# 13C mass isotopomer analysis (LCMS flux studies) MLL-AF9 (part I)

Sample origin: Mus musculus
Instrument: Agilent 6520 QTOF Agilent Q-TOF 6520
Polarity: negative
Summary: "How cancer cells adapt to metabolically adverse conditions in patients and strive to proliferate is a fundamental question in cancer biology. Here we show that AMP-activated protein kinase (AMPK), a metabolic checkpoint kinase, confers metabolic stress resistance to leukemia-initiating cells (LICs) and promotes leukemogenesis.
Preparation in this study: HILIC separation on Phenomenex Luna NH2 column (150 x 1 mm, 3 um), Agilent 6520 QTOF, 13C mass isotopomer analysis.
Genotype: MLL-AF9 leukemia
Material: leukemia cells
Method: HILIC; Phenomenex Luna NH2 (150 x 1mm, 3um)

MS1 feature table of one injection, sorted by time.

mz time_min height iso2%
263.047 2.66 2.2e3 -
686.453 2.66 2.1e3 -
232.923 2.66 1.4e3 -
309.173 2.68 4.2e3 -
734.499 2.68 3.3e3 -
835.546 2.68 3.2e3 -
708.483 2.68 2.0e3 -
258.064 2.68 1.8e3 -
798.530 2.68 1.7e3 -
326.040 2.68 1.5e3 -
279.161 2.70 5.1e3 -
445.125 2.70 2.0e3 -
230.985 2.70 1.5e3 -
420.091 2.70 1.4e3 -
619.429 2.70 1.3e3 -
258.920 2.71 3.8e3 -
836.561 2.71 3.6e3 -
756.506 2.71 1.9e3 -
860.577 2.71 1.3e3 -
837.547 2.73 2.6e3 -
304.065 2.73 2.2e3 -
208.933 2.73 1.6e3 -
685.424 2.73 1.5e3 -
522.316 2.73 1.3e3 -
653.300 2.75 4.3e3 -
712.456 2.75 3.5e3 -
271.097 2.75 2.8e3 -
785.519 2.75 2.7e3 -
877.614 2.75 1.5e3 -
753.548 2.76 1.5e3 -
383.141 2.76 1.2e3 -
765.475 2.78 5.0e3 -
787.519 2.78 3.5e3 -
526.291 2.78 3.5e3 -
766.497 2.78 2.6e3 -
528.304 2.78 1.8e3 -
660.574 2.80 3.8e3 -
569.253 2.80 2.2e3 -
261.058 2.80 1.6e3 -
760.515 2.81 4.3e3 -
251.132 2.81 2.0e3 -
466.155 2.81 1.7e3 -
835.580 2.81 1.6e3 -
558.243 2.81 1.5e3 -
818.615 2.83 5.7e3 -
729.474 2.83 3.5e3 -
488.312 2.83 3.4e3 -
763.506 2.83 3.1e3 -
555.240 2.83 3.1e3 -
729.550 2.83 2.4e3 -
821.602 2.83 2.0e3 -
406.259 2.83 1.9e3 -
739.476 2.83 1.9e3 -
558.233 2.83 1.3e3 -
283.048 2.83 1.3e3 -
302.065 2.85 4.3e3 -
786.525 2.85 2.8e3 -
244.065 2.85 2.5e3 -
520.259 2.85 2.5e3 -
845.630 2.85 2.3e3 -
741.472 2.85 2.2e3 -
790.547 2.85 2.1e3 -
435.323 2.85 1.8e3 -
860.592 2.85 1.6e3 -
708.492 2.85 1.6e3 -
326.036 2.85 1.5e3 -
434.269 2.85 1.3e3 -
390.271 2.86 3.1e3 -
504.307 2.86 2.5e3 -
345.090 2.86 1.8e3 -
130.992 2.86 1.5e3 -
536.249 2.88 2.9e3 -
754.513 2.88 1.5e3 -
422.269 2.88 1.3e3 -
778.538 2.88 1.3e3 -
196.037 2.90 4.8e3 -
805.507 2.90 2.8e3 -
873.578 2.90 2.6e3 -
915.585 2.90 2.1e3 -
304.061 2.90 2.0e3 -
780.535 2.90 1.6e3 -
237.116 2.90 1.5e3 -
943.614 2.90 1.4e3 -
901.608 2.90 1.3e3 -
755.505 2.90 1.3e3 -
691.456 2.91 5.3e3 -
869.528 2.91 3.3e3 -
889.567 2.91 2.6e3 -
506.323 2.91 2.4e3 -
706.503 2.91 2.1e3 -
604.457 2.91 1.7e3 -
835.590 2.91 1.5e3 -
522.275 2.93 2.7e3 -
269.054 2.93 2.4e3 -
445.130 2.93 2.0e3 -
490.331 2.93 1.9e3 -
435.319 2.93 1.9e3 -
959.610 2.93 1.7e3 -
526.206 2.93 1.6e3 -
524.269 2.93 1.5e3 -
511.231 2.93 1.5e3 -
253.217 2.93 1.5e3 -
939.580 2.93 1.3e3 -
777.536 2.93 1.2e3 -
512.229 2.95 2.4e3 -
945.631 2.95 2.1e3 32
556.241 2.95 1.6e3 -
720.481 2.95 1.3e3 -
905.574 2.95 1.2e3 -
961.626 2.96 4.7e3 21
933.596 2.96 3.9e3 22
704.492 2.96 2.6e3 -
474.380 2.96 1.3e3 -
765.510 2.96 1.3e3 -
554.240 2.98 3.4e3 -
223.100 2.98 2.7e3 -
140.011 2.98 2.1e3 -
710.473 3.01 3.1e3 -
424.247 3.01 3.0e3 -
734.517 3.01 2.0e3 -
792.549 3.01 1.8e3 -
524.281 3.01 1.5e3 -
686.472 3.01 1.3e3 -
564.343 3.03 1.5e3 -
355.285 3.03 1.4e3 -
997.014 3.03 1.3e3 -
707.500 3.03 1.2e3 -
730.508 3.05 4.2e3 -
368.251 3.05 1.9e3 -
369.244 3.05 1.7e3 -
845.538 3.06 3.0e3 -
813.543 3.06 1.5e3 -
709.504 3.08 4.4e3 -
731.499 3.08 4.0e3 -
737.489 3.08 3.9e3 -
711.496 3.08 2.4e3 -
249.150 3.08 2.4e3 -
733.538 3.08 2.1e3 -
807.533 3.08 1.3e3 -
768.547 3.10 4.6e3 -
282.045 3.10 1.8e3 -
508.335 3.10 1.5e3 -
748.497 3.10 1.5e3 -
345.099 3.10 1.4e3 -
406.250 3.10 1.4e3 -
535.342 3.10 1.4e3 -
807.543 3.10 1.3e3 -
233.076 3.10 1.2e3 -
358.241 3.11 5.1e3 -
757.512 3.11 2.4e3 -
758.514 3.11 2.0e3 -
365.247 3.11 1.8e3 -
754.522 3.11 1.6e3 -
195.068 3.13 5.3e3 -
703.542 3.13 1.6e3 -
328.234 3.15 2.0e3 -
370.280 3.15 1.6e3 -
310.282 3.15 1.3e3 -
339.324 3.15 1.2e3 -
256.058 3.16 3.7e3 -
305.245 3.18 3.1e3 -
492.343 3.18 2.8e3 -
744.511 3.18 1.6e3 -
783.527 3.18 1.6e3 -
806.547 3.18 1.5e3 -
766.530 3.18 1.4e3 -
522.318 3.18 1.4e3 -
342.246 3.18 1.3e3 -
299.258 3.20 3.6e3 -
305.248 3.20 3.0e3 -
227.201 3.20 1.6e3 -
367.354 3.20 1.4e3 -
341.218 3.20 1.4e3 -
790.525 3.20 1.3e3 -
309.279 3.21 4.7e3 -
756.519 3.21 2.5e3 -
339.205 3.21 1.2e3 -
374.296 3.23 1.9e3 -
754.513 3.23 1.7e3 -
271.230 3.23 1.5e3 -
419.328 3.23 1.5e3 -
381.347 3.23 1.5e3 -
345.097 3.23 1.3e3 -
407.349 3.23 1.3e3 -
693.469 3.25 3.3e3 22
383.348 3.25 2.3e3 -
399.308 3.25 2.1e3 -
496.345 3.25 2.0e3 -
337.308 3.25 1.9e3 -
293.180 3.25 1.3e3 -
495.348 3.26 5.4e3 -
383.352 3.26 2.8e3 -
403.305 3.26 1.4e3 -
327.036 3.26 1.3e3 -
424.789 3.26 1.2e3 -
689.428 3.28 4.2e3 -
803.467 3.28 1.7e3 -
724.486 3.28 1.3e3 -
386.273 3.28 1.3e3 -
467.319 3.30 3.6e3 -
365.258 3.30 2.5e3 -
280.050 3.30 2.4e3 -
465.325 3.30 2.1e3 -
468.316 3.30 1.7e3 -
419.323 3.30 1.6e3 -
345.093 3.30 1.6e3 -
665.438 3.30 1.3e3 -
384.356 3.30 1.2e3 -
691.453 3.31 4.0e3 -
286.273 3.31 2.1e3 -
267.232 3.31 1.5e3 -
443.236 3.31 1.2e3 -
278.054 3.33 4.7e3 -
121.029 3.33 3.5e3 -
181.058 3.33 3.2e3 -
280.236 3.33 2.7e3 -
661.396 3.33 2.1e3 -
466.154 3.33 2.0e3 -
711.509 3.33 1.6e3 -
776.537 3.33 1.5e3 -
840.531 3.33 1.3e3 -
351.219 3.35 5.2e3 -
743.495 3.35 3.2e3 -
791.539 3.35 2.3e3 -
321.009 3.35 1.3e3 -
437.294 3.35 1.2e3 -
239.127 3.36 2.6e3 -
729.557 3.36 1.5e3 -
490.319 3.36 1.4e3 -
337.231 3.36 1.4e3 -
819.616 3.36 1.3e3 -
798.534 3.38 5.6e3 -
279.159 3.38 2.6e3 -
242.077 3.40 4.2e3 -
401.319 3.40 1.9e3 -
279.046 3.40 1.7e3 -
129.089 3.40 1.7e3 -
710.507 3.40 1.5e3 -
782.533 3.41 2.7e3 -
258.063 3.41 1.9e3 -
403.311 3.41 1.3e3 -
134.046 3.43 2.7e3 -
813.541 3.43 1.3e3 -
451.336 3.45 4.8e3 -
735.521 3.45 4.6e3 -
167.036 3.45 2.3e3 -
391.286 3.45 2.0e3 -
447.135 3.45 1.5e3 -
465.161 3.46 5.3e3 -
555.272 3.46 4.6e3 -
659.574 3.46 4.1e3 -
848.639 3.46 2.8e3 -
839.547 3.46 1.5e3 -
736.512 3.48 5.7e3 -
794.542 3.48 1.5e3 -
662.477 3.48 1.5e3 -
245.042 3.48 1.4e3 -
447.131 3.48 1.4e3 -
533.286 3.48 1.2e3 -
825.577 3.50 2.3e3 -
715.479 3.50 1.9e3 -
776.533 3.50 1.3e3 -
732.516 3.51 3.5e3 -
760.533 3.51 2.9e3 -
670.605 3.51 1.5e3 -
706.503 3.51 1.4e3 -
733.520 3.53 3.6e3 -
339.325 3.55 5.1e3 -
215.032 3.55 2.4e3 -
642.589 3.55 1.6e3 -
824.574 3.56 4.9e3 -
688.491 3.56 3.3e3 -
466.163 3.56 2.1e3 -
507.271 3.58 5.1e3 -
759.529 3.58 4.9e3 -
660.569 3.58 3.1e3 -
742.515 3.58 2.1e3 -
723.511 3.58 1.7e3 -
396.277 3.58 1.5e3 -
791.531 3.58 1.3e3 -
193.053 3.60 2.4e3 -
689.492 3.61 2.0e3 -
758.532 3.63 3.7e3 -
299.257 3.63 3.1e3 -
714.496 3.65 5.0e3 -
770.519 3.65 2.4e3 -
485.281 3.65 1.3e3 -
193.055 3.66 1.7e3 -
269.215 3.66 1.6e3 -
763.530 3.68 5.3e3 -
481.256 3.68 4.8e3 -
297.240 3.68 1.4e3 -
817.520 3.68 1.2e3 -
115.031 3.70 2.5e3 -
839.561 3.70 1.8e3 -
812.534 3.70 1.5e3 -
742.510 3.71 2.2e3 -
517.146 3.71 1.5e3 -
371.117 3.73 3.0e3 -
269.211 3.73 1.5e3 -
770.511 3.75 2.6e3 -
815.523 3.75 2.4e3 -
395.093 3.75 1.6e3 -
482.263 3.75 1.4e3 -
838.556 3.76 3.4e3 -
864.545 3.76 2.0e3 -
257.174 3.76 1.7e3 -
816.520 3.78 2.2e3 -
132.091 3.78 1.3e3 -
693.470 3.81 3.1e3 -
309.171 3.83 4.0e3 -
220.040 3.83 2.4e3 -
824.461 3.83 2.2e3 -
901.543 3.83 2.1e3 -
89.024 3.83 2.0e3 -
185.153 3.85 3.1e3 -
721.499 3.86 5.5e3 -
814.535 3.86 4.3e3 -
334.085 3.86 1.8e3 -
181.061 3.88 2.6e3 -
212.089 3.88 1.4e3 -
312.156 3.90 4.1e3 -
780.521 3.91 2.5e3 -
480.176 3.91 1.5e3 -
284.088 3.91 1.5e3 -
91.030 3.91 1.4e3 -
136.016 3.91 1.3e3 -
390.825 3.93 1.5e3 -
223.168 3.93 1.4e3 -
168.065 3.95 4.6e3 -
267.160 3.95 3.9e3 -
768.538 3.95 2.5e3 -
706.633 3.95 1.9e3 -
323.072 3.95 1.2e3 -
221.153 3.96 4.9e3 -
365.249 3.96 1.6e3 -
220.145 3.98 3.1e3 -
321.073 3.98 2.3e3 -
150.054 3.98 1.3e3 -
749.523 4.00 3.3e3 -
365.117 4.00 2.5e3 -
389.301 4.01 3.2e3 -
331.148 4.01 2.9e3 -
345.108 4.01 2.2e3 -
692.650 4.01 1.9e3 -
151.042 4.01 1.7e3 -
708.642 4.01 1.6e3 -
223.028 4.01 1.6e3 -
852.530 4.01 1.5e3 -
241.177 4.01 1.2e3 -
236.104 4.03 4.4e3 -
334.081 4.03 1.6e3 -
851.527 4.06 2.8e3 -
386.821 4.06 1.3e3 -
271.226 4.08 2.9e3 -
877.544 4.10 2.0e3 -
487.399 4.10 2.0e3 -
138.020 4.11 1.7e3 -
463.351 4.13 2.8e3 -
674.513 4.13 1.9e3 -
839.548 4.13 1.2e3 -
700.530 4.15 1.7e3 -
275.053 4.15 1.4e3 -
326.036 4.15 1.3e3 -
842.534 4.16 1.4e3 -
345.103 4.18 2.7e3 -
211.078 4.20 1.8e3 -
690.635 4.21 1.3e3 -
553.189 4.21 1.3e3 -
173.116 4.23 2.2e3 -
793.306 4.23 2.0e3 46
465.346 4.23 1.5e3 -
814.549 4.25 4.8e3 -
235.179 4.25 3.9e3 -
187.132 4.25 1.4e3 -
388.819 4.26 1.4e3 -
227.163 4.26 1.3e3 -
526.144 4.28 2.5e3 -
286.099 4.28 2.4e3 -
253.142 4.28 1.8e3 -
799.547 4.30 3.1e3 -
815.550 4.30 2.4e3 -
880.562 4.30 1.9e3 -
719.216 4.30 1.8e3 -
388.825 4.30 1.4e3 -
367.356 4.31 5.2e3 -
756.525 4.31 1.4e3 -
360.117 4.31 1.3e3 -
176.045 4.31 1.2e3 -
695.175 4.33 1.4e3 -
243.192 4.33 1.4e3 -
553.194 4.33 1.2e3 -
879.559 4.35 3.5e3 -
221.080 4.35 1.6e3 -
166.030 4.35 1.5e3 -
701.560 4.35 1.2e3 -
805.487 4.36 5.7e3 -
479.172 4.36 4.9e3 -
779.476 4.36 2.3e3 -
824.570 4.36 1.5e3 -
